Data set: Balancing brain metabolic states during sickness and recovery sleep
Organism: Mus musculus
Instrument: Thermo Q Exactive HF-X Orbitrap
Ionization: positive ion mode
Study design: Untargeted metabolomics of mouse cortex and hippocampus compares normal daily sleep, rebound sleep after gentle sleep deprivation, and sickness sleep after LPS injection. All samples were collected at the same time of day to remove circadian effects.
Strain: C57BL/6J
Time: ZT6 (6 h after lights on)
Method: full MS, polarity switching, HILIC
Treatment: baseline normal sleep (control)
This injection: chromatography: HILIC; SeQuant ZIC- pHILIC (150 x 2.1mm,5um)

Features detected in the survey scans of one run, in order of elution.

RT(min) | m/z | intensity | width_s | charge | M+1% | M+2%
25.75 | 212.089 | 2.5e5 | 11 | - | - | -
25.81 | 97.065 | 2.0e5 | 16 | - | - | -
25.83 | 110.071 | 5.8e5 | 6 | - | - | -
25.83 | 85.076 | 5.7e5 | 5 | - | - | -
25.83 | 97.076 | 4.3e5 | 6 | - | - | -
25.87 | 98.071 | 1.2e6 | 7 | - | - | -
25.87 | 73.076 | 1.1e6 | 5 | - | - | -
25.87 | 112.087 | 8.0e5 | 8 | - | - | -
25.87 | 117.066 | 2.6e5 | 5 | - | - | -
25.87 | 123.066 | 2.1e5 | 7 | - | - | -
25.87 | 165.077 | 1.8e5 | 8 | - | - | -
25.94 | 98.071 | 1.3e6 | 5 | - | - | -
25.94 | 110.071 | 6.8e5 | 5 | - | - | -
25.94 | 84.056 | 6.0e5 | 5 | - | - | -
25.94 | 97.076 | 4.0e5 | 5 | - | - | -
